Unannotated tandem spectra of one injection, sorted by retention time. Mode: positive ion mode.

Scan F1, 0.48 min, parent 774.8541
136.9387 43.2, 176.8714 29.7, 218.9423 36.1, 234.9149 26.8,
296.8755 13.4, 308.8535 44.4, 316.9222 100.0, 398.9261 54.3,
480.7614 31.9, 480.9077 38.3, 496.9043 77.0, 504.8146 17.5,
578.7327 18.7, 578.9103 45.7, 594.8691 14.2, 594.8856 82.9,
602.8187 14.3, 616.6940 19.3, 676.8795 49.1, 676.9081 20.2,
714.8066 64.9, 774.8588 61.0

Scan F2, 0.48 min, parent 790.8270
136.9447 3.9, 176.8752 2.2, 218.9389 4.5, 234.9165 13.7,
316.9157 13.9, 332.8929 8.5, 368.8747 2.7, 414.8947 13.8,
430.8746 8.8, 496.9029 21.9, 512.8716 15.0, 572.6823 2.3,
594.8815 8.0, 594.8918 14.0, 605.5487 100.0, 605.8996 3.5,
606.5546 4.7, 610.8474 16.2, 632.8221 2.4, 686.7573 4.9,
730.6459 5.1, 790.8257 23.3

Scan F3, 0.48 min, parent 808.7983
136.9380 26.3, 176.8813 20.4, 218.9371 12.1, 234.9190 12.5,
236.9074 14.1, 316.9189 40.0, 332.8845 7.5, 332.8975 35.4,
334.8894 15.0, 432.8673 38.3, 514.8622 34.8, 528.8723 28.2,
552.7994 57.6, 612.8561 86.0, 628.8237 46.1, 650.7731 15.6,
650.8188 15.6, 710.7748 21.8, 748.6599 39.1, 748.7626 61.5,
748.8279 16.8, 808.8026 100.0

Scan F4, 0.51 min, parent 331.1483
91.0545 2.0, 92.0624 1.5, 104.9925 12.0, 112.8951 2.1,
136.9409 5.8, 149.0226 2.9, 150.0256 1.4, 166.9492 1.3,
206.0877 1.0, 232.9909 9.5, 233.0269 1.5, 249.0028 1.5,
249.0284 2.2, 270.8851 1.9, 270.9481 100.0, 271.1026 11.1,
278.2148 1.8, 314.1545 4.1, 331.1512 48.0

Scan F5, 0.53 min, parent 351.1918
59.0686 2.5, 112.8948 3.4, 124.9204 1.8, 209.1096 9.3,
252.9118 15.3, 351.1940 100.0

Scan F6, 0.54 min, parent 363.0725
136.9402 100.0, 236.9428 1.6, 303.0520 27.8, 318.9505 2.6,
363.0710 10.6

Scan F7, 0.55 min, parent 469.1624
59.0634 9.1, 112.9008 8.4, 217.0231 17.4, 275.0303 6.5,
275.0424 22.8, 275.1591 13.0, 355.0682 100.0, 371.0981 7.6,
409.1656 39.8, 452.1709 12.5

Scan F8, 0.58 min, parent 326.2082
88.0782 3.6, 165.0909 1.2, 179.1027 2.5, 191.1088 1.3,
263.1667 1.5, 266.1511 7.0, 281.1786 9.6, 309.1647 5.0,
309.2261 21.7, 326.2074 100.0

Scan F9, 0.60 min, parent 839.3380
425.1344 28.8, 453.1670 100.0, 839.3351 11.4

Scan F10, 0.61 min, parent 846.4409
119.0858 11.6, 135.0805 3.4, 281.1386 6.5, 295.1176 1.7,
397.2006 1.6, 415.2102 100.0, 432.2375 45.0, 846.4399 18.4

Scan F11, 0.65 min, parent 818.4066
105.0686 3.2, 119.0855 10.0, 135.0816 3.8, 147.0691 1.2,
267.1222 1.2, 281.1380 7.5, 387.1796 23.5, 397.1958 3.4,
404.2063 13.4, 415.2097 100.0, 432.2389 53.0, 453.1652 3.6,
530.0880 1.0, 633.5891 3.7, 818.4163 24.7

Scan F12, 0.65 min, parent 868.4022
453.1661 100.0, 454.1706 94.9

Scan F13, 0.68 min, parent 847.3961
119.0862 16.2, 120.0893 4.1, 135.0810 4.6, 136.0842 1.0,
281.1390 7.9, 282.1417 3.6, 295.1180 1.8, 397.2007 1.4,
398.2054 1.4, 415.2119 100.0, 416.2162 95.4, 432.2386 46.0,
433.2425 46.1

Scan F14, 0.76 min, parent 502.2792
70.0672 1.2, 88.0773 32.5, 119.0862 15.4, 135.0808 3.3,
281.1383 2.8, 295.1190 0.6, 397.1976 0.7, 415.2117 30.8,
500.6767 1.0, 502.2796 100.0

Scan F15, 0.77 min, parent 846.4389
119.0863 10.7, 135.0809 3.1, 281.1383 6.2, 295.1181 1.6,
397.2022 1.6, 415.2108 100.0, 432.2378 30.9, 846.4409 10.4

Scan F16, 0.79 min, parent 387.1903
55.0576 1.2, 71.0513 2.0, 83.0515 4.7, 100.1109 1.4,
175.0164 39.9, 193.0501 1.7, 195.0365 2.0, 227.0431 2.4,
228.0487 2.1, 231.0766 6.4, 258.0611 2.1, 266.9715 1.1,
275.0677 12.8, 313.1220 5.3, 314.1248 25.2, 331.0959 1.4,
331.1309 100.0, 370.1872 33.8, 387.1926 92.2

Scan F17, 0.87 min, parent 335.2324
59.0636 100.0, 335.2361 31.7

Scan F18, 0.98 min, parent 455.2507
59.0630 37.4, 119.0858 1.0, 149.0238 2.0, 232.9859 2.0,
263.1258 1.6, 282.2699 1.3, 282.2814 1.1, 283.2824 18.7,
292.9992 1.1, 298.8995 1.1, 312.2605 1.6, 335.0544 1.5,
335.1950 2.3, 337.2029 1.3, 438.3516 1.2, 453.7309 1.4,
455.2538 100.0

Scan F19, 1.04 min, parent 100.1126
53.0046 1.5, 53.0414 3.0, 54.8933 2.4, 55.0576 100.0,
83.0880 80.1, 100.1148 50.3

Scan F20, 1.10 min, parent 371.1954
59.0625 100.0, 85.0298 2.1, 86.0314 2.6, 88.0752 2.2,
116.9688 3.7, 195.0341 10.0, 268.2628 20.1, 268.2915 1.5,
279.2405 3.1, 310.9727 3.2, 312.2234 1.6, 353.2643 2.6,
371.1983 51.9

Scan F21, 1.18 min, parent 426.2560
59.0641 4.7, 62.0619 4.6, 83.0867 4.4, 100.1141 33.5,
103.0373 6.4, 119.0852 15.6, 133.0620 3.6, 155.0113 5.7,
207.0961 4.4, 254.2526 2.1, 285.2427 100.0, 327.1903 2.4,
336.8615 3.0, 354.8754 8.3, 365.2124 3.6, 385.1748 3.5,
391.2939 2.6, 408.2485 25.5, 409.2753 3.6, 409.3052 3.0,
409.3253 2.7, 426.2605 92.0

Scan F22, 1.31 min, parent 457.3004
59.0624 47.6, 133.1073 5.0, 175.1049 3.8, 232.9820 5.5,
250.9881 2.3, 256.9743 1.2, 293.0050 5.0, 299.1599 3.8,
314.9805 2.6, 337.2021 1.3, 337.2203 4.0, 396.9966 4.3,
397.2651 2.9, 398.3348 14.4, 399.3340 1.4, 440.2562 4.6,
440.3139 6.1, 457.3037 100.0

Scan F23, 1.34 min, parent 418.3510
88.0793 2.2, 95.0855 2.4, 98.9761 2.4, 201.0758 1.5,
201.1159 1.5, 231.1822 1.6, 256.9595 9.8, 281.2462 3.2,
297.9840 1.6, 341.2876 2.0, 355.2871 14.9, 358.0759 2.0,
365.3161 1.7, 383.2787 7.1, 383.3132 5.8, 383.3425 3.8,
400.3263 2.2, 401.2404 5.1, 401.2615 15.0, 401.2965 2.8,
401.3458 11.5, 418.3521 100.0

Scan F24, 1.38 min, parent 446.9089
59.0632 11.4, 195.0358 4.4, 253.0934 10.1, 333.9873 7.8,
337.2036 15.6, 355.2445 4.0, 387.2509 100.0

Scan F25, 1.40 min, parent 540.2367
89.0632 9.1, 104.1101 5.6, 327.2003 18.7, 385.2754 5.4,
479.1856 100.0

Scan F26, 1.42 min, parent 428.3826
59.0630 36.6, 59.0724 5.3, 88.0781 26.2, 100.1175 11.4,
133.1005 13.2, 149.1009 5.6, 227.1242 3.4, 241.0919 10.6,
263.1300 14.8, 267.1665 39.2, 277.1381 34.2, 285.1770 11.6,
307.9738 16.0, 313.2670 8.1, 326.1679 4.1, 327.1832 33.1,
368.1937 17.5, 393.3282 18.1, 411.2201 64.9, 411.2713 18.5,
411.3085 9.3, 428.3766 100.0

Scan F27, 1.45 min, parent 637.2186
59.0625 13.8, 134.0964 0.5, 291.2334 0.6, 292.2324 0.8,
456.1917 0.6, 494.3000 0.9, 517.2510 0.9, 557.0856 0.5,
619.4316 1.3, 620.3954 0.7, 620.4318 7.7, 635.1900 0.7,
637.2203 100.0

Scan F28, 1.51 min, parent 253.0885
59.0630 44.6, 88.9348 3.7, 114.9559 2.5, 116.9685 82.9,
134.9783 6.5, 147.0768 1.1, 152.9885 2.5, 177.0191 1.4,
195.0361 100.0, 236.1671 2.2, 253.0901 9.6

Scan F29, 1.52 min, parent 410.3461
57.0735 2.4, 85.1026 2.7, 89.0620 18.6, 121.0321 3.5,
133.0882 17.4, 149.0231 73.5, 151.0997 4.7, 155.0090 6.7,
167.0307 7.0, 177.1155 11.4, 239.1517 59.3, 250.1791 4.6,
261.1498 8.6, 279.1648 9.5, 350.1653 12.6, 350.1926 3.6,
357.3118 3.6, 393.2244 38.1, 393.2549 2.5, 393.2684 3.8,
393.3215 100.0, 410.3495 87.8

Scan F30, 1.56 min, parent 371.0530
59.0622 51.8, 101.0601 2.8, 116.9700 57.0, 134.9826 13.0,
150.1537 6.9, 195.0365 95.5, 227.1259 25.4, 232.9891 12.9,
268.9487 13.8, 329.0135 12.7, 371.0524 100.0

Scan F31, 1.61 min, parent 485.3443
59.0631 1.3, 88.0770 2.4, 89.0629 2.4, 100.1126 4.2,
107.0835 0.9, 121.0654 6.2, 133.0935 2.9, 195.0341 5.5,
247.2168 9.3, 291.1945 1.4, 359.2056 15.4, 367.1960 49.9,
425.1521 26.3, 425.1757 3.5, 425.2551 6.9, 426.1672 13.9,
442.2366 20.6, 485.3397 100.0

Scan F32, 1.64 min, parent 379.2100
59.0658 28.4, 88.0904 9.9, 100.1126 10.6, 116.9713 3.8,
149.0220 56.4, 172.9425 18.5, 195.0367 4.9, 196.9464 19.7,
214.9588 85.0, 217.0161 15.5, 249.0718 5.5, 256.9602 16.9,
258.9387 25.4, 258.9637 50.5, 258.9754 17.0, 279.1005 38.2,
280.0928 100.0, 305.2598 24.6, 320.2934 6.3

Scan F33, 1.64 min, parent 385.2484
59.0627 100.0, 84.0814 1.4, 109.1134 1.6, 193.1747 1.6,
217.0208 1.7, 226.1709 1.1, 228.1885 1.7, 289.9307 2.9,
308.1541 2.6, 368.3218 2.1, 385.2461 79.2

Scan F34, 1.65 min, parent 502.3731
71.0905 0.9, 89.0598 2.9, 121.0648 3.7, 133.0852 5.1,
147.0808 1.4, 149.0961 0.9, 165.0897 5.2, 177.1141 3.4,
209.1170 3.9, 247.2024 5.2, 271.1544 1.7, 291.2337 9.0,
315.1791 1.4, 335.2604 2.3, 359.2061 21.8, 361.2713 2.3,
399.2338 1.6, 405.3560 1.5, 443.2713 4.9, 485.3447 53.9,
500.7337 1.0, 502.3705 100.0

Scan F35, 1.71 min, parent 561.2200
162.9573 2.6, 162.9676 1.7, 232.9838 4.1, 262.2179 2.2,
290.2886 3.9, 367.1963 53.1, 375.1999 3.5, 439.1728 5.7,
440.1905 7.6, 440.2151 1.9, 458.2073 7.3, 462.2988 18.4,
462.3282 2.0, 500.2510 3.1, 501.2262 4.1, 501.2527 4.6,
502.2447 12.2, 544.3912 16.7, 544.4230 5.3, 561.2258 100.0

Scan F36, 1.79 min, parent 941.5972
104.1082 0.6, 290.2907 2.3, 308.2806 0.5, 308.2950 2.3,
339.2903 50.7, 444.2877 2.1, 444.2979 1.1, 462.2966 47.7,
480.3080 50.9, 485.2769 1.3, 496.3365 1.0, 518.3163 0.7,
619.0014 3.1, 619.0278 1.2, 636.9942 1.1, 728.3699 0.8,
881.4077 3.0, 938.5887 0.9, 941.5998 100.0

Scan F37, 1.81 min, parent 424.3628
85.0300 2.5, 89.0614 16.3, 133.0866 27.2, 151.0971 2.9,
177.1127 7.1, 195.1215 3.6, 221.1367 1.0, 239.1492 100.0,
407.2529 1.4, 407.3358 48.9, 424.3574 97.2

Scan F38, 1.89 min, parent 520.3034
89.0606 2.4, 104.1083 27.4, 136.9321 9.0, 184.0707 35.8,
192.9603 12.5, 217.0332 20.8, 321.2060 6.9, 326.2223 4.6,
339.2755 7.1, 457.2005 100.0, 457.2282 8.2, 460.2577 5.5,
460.2789 11.0, 461.2470 29.9, 475.2138 45.8, 477.2155 5.6,
489.7741 40.0, 489.7930 7.1, 498.7817 15.8, 504.3328 21.6,
504.3518 5.6, 518.2529 5.8

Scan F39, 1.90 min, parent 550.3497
86.0988 1.5, 119.0865 4.9, 125.0030 2.1, 149.0216 2.1,
184.0727 58.1, 185.0689 2.1, 195.0393 2.2, 207.0647 2.3,
221.0803 1.0, 237.1611 2.4, 268.3236 1.1, 286.1192 2.0,
309.1348 2.4, 309.1894 0.9, 339.2885 2.5, 399.1797 5.1,
475.2109 3.4, 485.2947 1.1, 533.2739 24.8, 533.3104 1.2,
548.5956 3.2, 550.3484 100.0

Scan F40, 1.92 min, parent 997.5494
457.1982 2.1, 518.2581 5.1, 518.2819 2.9, 518.3066 1.4,
518.3289 3.3, 522.3577 0.9, 555.1778 1.0, 580.2065 1.2,
598.2189 1.4, 611.2119 1.6, 875.4471 17.4, 893.4510 6.0,
893.4999 1.2, 918.4933 0.8, 936.4246 0.5, 936.5034 21.6,
954.4976 2.2, 954.5222 2.9, 997.5515 100.0

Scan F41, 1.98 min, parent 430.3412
59.0632 59.5, 86.0342 2.6, 100.1130 16.6, 195.0343 5.2,
282.2733 4.6, 282.2928 9.3, 300.2925 16.0, 311.2831 9.8,
353.2070 3.5, 371.2399 3.6, 384.3256 7.2, 413.3777 15.0,
421.3311 3.8, 430.3376 100.0

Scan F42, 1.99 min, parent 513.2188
83.0886 1.0, 104.1028 1.2, 106.1097 1.2, 184.0748 18.1,
185.0739 2.3, 185.0946 1.6, 186.0772 11.9, 195.0381 25.6,
232.9793 18.8, 258.1140 4.2, 319.1831 2.1, 319.1969 9.2,
327.2025 8.3, 383.2702 10.1, 457.2062 8.0, 461.9356 3.7,
480.3535 2.5, 495.3462 20.4, 496.3590 2.6, 496.3920 1.3,
496.4156 2.6, 513.2242 100.0

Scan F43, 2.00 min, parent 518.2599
104.1077 7.5, 118.9197 2.3, 136.9275 2.2, 146.9824 3.0,
161.9629 1.1, 174.9561 1.7, 192.9566 8.4, 195.0359 10.5,
235.9893 2.0, 313.2908 9.8, 321.2028 3.0, 401.1551 2.6,
444.2138 1.8, 457.2025 91.0, 457.2330 9.5, 459.2495 78.9,
475.2094 20.1, 518.2595 100.0

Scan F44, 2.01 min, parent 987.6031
265.2549 1.3, 339.2892 8.1, 367.2846 33.1, 419.2435 0.6,
419.2654 2.4, 427.0186 4.7, 445.0173 2.7, 462.2983 7.8,
480.3079 52.9, 508.3007 25.7, 510.3439 0.9, 513.2130 2.8,
707.2136 0.9, 707.2445 16.1, 927.5165 1.7, 987.6003 100.0

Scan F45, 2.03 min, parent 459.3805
59.0628 49.8, 88.0779 2.0, 89.0803 2.7, 195.0126 1.2,
195.0352 1.5, 266.2908 2.4, 278.2066 1.5, 283.2766 1.5,
301.1357 1.1, 316.1803 1.2, 319.1947 2.6, 338.9643 1.2,
371.2019 1.4, 372.2788 1.3, 398.9619 1.3, 399.2573 12.2,
401.3450 2.6, 402.0774 1.3, 417.1801 4.0, 442.3256 2.3,
442.3510 1.8, 459.3806 100.0

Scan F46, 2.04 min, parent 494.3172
116.9675 11.6, 134.9784 2.3, 152.9884 1.0, 195.0363 100.0,
282.2805 5.9, 300.2900 3.4, 494.3204 16.2

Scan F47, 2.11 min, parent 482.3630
89.0613 16.0, 104.1080 7.6, 124.9995 1.4, 133.0864 24.4,
177.1125 12.8, 184.0732 4.3, 195.1234 2.8, 221.1386 1.7,
239.1496 3.6, 283.1753 100.0, 341.2962 1.3, 465.3783 30.2,
480.8615 1.3

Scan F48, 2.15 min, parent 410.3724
57.0727 1.2, 59.0624 51.2, 59.0861 0.9, 115.0744 1.5,
121.0282 0.5, 149.0234 18.0, 167.0350 3.9, 196.0397 1.4,
261.1529 0.5, 279.1501 0.8, 279.1619 0.5, 352.3334 2.5,
364.3193 0.9, 375.2550 1.6, 393.1970 0.7, 393.2153 1.0,
393.2298 4.8, 393.3251 3.9, 410.3726 100.0

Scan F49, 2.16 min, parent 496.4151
104.1088 3.8, 116.9665 1.1, 125.0019 1.4, 133.0884 1.7,
173.0192 1.5, 184.0736 20.2, 195.0363 12.0, 198.0535 1.5,
216.0637 11.2, 258.1090 1.6, 283.1760 5.7, 292.2984 18.0,
302.3019 1.7, 310.3105 16.2, 313.2736 1.3, 390.2763 4.0,
446.3025 12.4, 464.3115 100.0, 478.3343 6.5, 479.3857 1.3,
496.4180 9.6

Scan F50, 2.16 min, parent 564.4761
100.1132 17.4, 133.0613 1.7, 184.0744 16.2, 195.0349 8.0,
371.0647 2.9, 441.2035 11.2, 442.2190 2.4, 443.2101 7.1,
443.2316 2.4, 459.2267 3.2, 464.3073 4.0, 465.3222 19.4,
502.2392 2.5, 502.2619 21.9, 502.2963 2.5, 504.2588 20.7,
504.2746 3.4, 506.3588 94.5, 533.2820 6.1, 547.2565 1.8,
547.2850 4.0, 564.4799 100.0

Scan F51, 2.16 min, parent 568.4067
59.0624 1.6, 104.1070 3.5, 184.0734 13.1, 374.3012 2.4,
492.3420 6.6, 508.2795 1.6, 510.3553 100.0, 568.4064 11.5

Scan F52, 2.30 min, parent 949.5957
425.2396 3.4, 443.2553 20.1, 486.2957 100.0, 949.5989 54.0

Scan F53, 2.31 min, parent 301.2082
62.0637 22.8, 70.0762 2.8, 93.0704 6.3, 109.1032 3.4,
132.9376 7.6, 139.9993 1.9, 170.9995 8.6, 180.9786 42.5,
188.9991 4.5, 240.2239 5.1, 241.0373 7.7, 241.0515 5.1,
253.2628 10.5, 265.2859 32.1, 266.2213 8.0, 283.2812 100.0,
284.1799 11.1, 284.2748 13.9, 284.2999 16.6

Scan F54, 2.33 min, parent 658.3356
116.9622 1.1, 116.9693 6.8, 133.0841 1.9, 134.9798 1.5,
195.0369 100.0, 292.3067 3.5, 310.3079 2.2, 413.2906 2.6,
459.2799 16.6, 464.2814 4.1, 464.3112 40.0, 486.2949 1.4,
538.2297 2.9, 598.2922 4.1, 598.3896 1.0, 641.4145 1.1,
658.3433 74.7

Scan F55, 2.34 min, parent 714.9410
155.0124 7.8, 292.3043 10.7, 310.3141 9.2, 415.2109 6.4,
428.2281 3.2, 441.2189 13.1, 446.3205 9.9, 459.2304 24.6,
464.3110 100.0, 564.2144 14.9, 613.2169 15.5, 625.2754 11.7,
655.3977 12.0, 655.4429 28.0, 656.2597 8.0, 714.9308 26.5

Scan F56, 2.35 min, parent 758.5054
184.0747 3.3, 207.0343 1.7, 281.0554 6.3, 371.1939 1.0,
415.0314 3.0, 429.0843 1.8, 441.2068 62.4, 459.2160 6.2,
459.2359 3.8, 464.3273 1.1, 471.7337 1.1, 502.2580 100.0,
502.3168 2.0, 503.1072 6.8, 531.2602 2.8, 637.2564 2.1,
638.1837 4.0, 698.2073 5.6, 722.3885 1.4, 758.5011 45.8

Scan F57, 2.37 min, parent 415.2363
98.9778 1.5, 119.0859 2.4, 189.0156 1.2, 256.9640 2.9,
281.1761 6.3, 294.2416 1.2, 295.1944 100.0, 296.1942 1.4,
296.2084 1.6, 301.1427 1.5, 303.0814 2.8, 313.2059 11.8,
355.2149 21.8, 355.2614 1.7, 373.2302 1.8

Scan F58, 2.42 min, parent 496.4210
86.0979 2.6, 89.0614 6.3, 104.1085 8.8, 116.9699 2.0,
125.0012 4.8, 133.0871 15.4, 177.1092 4.2, 184.0745 42.2,
195.0356 13.2, 196.0433 4.9, 217.0164 3.1, 283.1758 45.4,
302.3054 2.9, 317.3018 11.2, 397.2430 1.9, 408.4189 2.8,
464.3088 6.2, 478.3168 5.4, 478.3350 11.2, 479.3934 13.9,
479.4919 6.6, 496.4226 100.0

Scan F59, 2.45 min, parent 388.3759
83.0890 9.2, 88.0782 5.9, 89.0618 6.5, 100.1132 81.1,
101.0586 4.4, 111.0489 4.9, 116.9709 5.7, 129.0549 28.6,
147.0634 8.7, 195.0405 8.2, 196.0389 7.3, 241.1797 10.1,
283.1960 4.2, 301.2936 10.9, 327.2274 23.2, 328.0931 5.7,
328.2326 100.0, 353.2657 3.9, 370.2732 7.3, 371.2268 47.7,
371.3159 49.3, 388.3768 50.9

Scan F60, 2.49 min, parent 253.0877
59.0629 41.5, 88.9372 2.9, 114.9523 2.7, 116.9681 71.9,
134.9784 5.7, 152.9881 2.4, 195.0363 100.0, 253.0900 11.5

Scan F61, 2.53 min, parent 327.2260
59.0652 1.2, 62.0621 1.2, 77.0409 0.5, 98.9884 1.5,
136.1203 0.6, 152.0625 1.0, 153.0716 0.6, 174.9917 0.9,
215.0267 2.1, 227.0885 0.5, 251.0087 0.9, 309.2956 1.6,
327.2268 100.0

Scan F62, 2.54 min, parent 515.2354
102.0469 0.7, 146.8721 1.1, 148.8895 2.5, 149.0754 1.6,
149.0961 0.9, 195.0350 0.8, 217.0158 2.4, 232.2548 0.6,
232.9838 28.7, 233.0108 0.8, 237.0934 0.6, 250.9971 6.7,
266.2416 0.9, 308.2621 3.8, 321.2065 2.5, 371.2198 1.4,
385.2901 9.5, 385.3177 1.1, 395.1277 1.5, 497.3402 11.6,
513.5953 2.5, 515.2388 100.0

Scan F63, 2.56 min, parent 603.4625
321.2106 100.0, 339.2209 11.3, 348.2884 1.2, 483.2194 1.3,
515.2444 1.3, 603.4667 68.6

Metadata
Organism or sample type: Mus musculus
Strain: BL6 (C57BL/6J)
Genotype: wild type
Time: 36 weeks of age
Method: QTOF positive mode
Treatment: control diet
Material: sciatic nerve
Data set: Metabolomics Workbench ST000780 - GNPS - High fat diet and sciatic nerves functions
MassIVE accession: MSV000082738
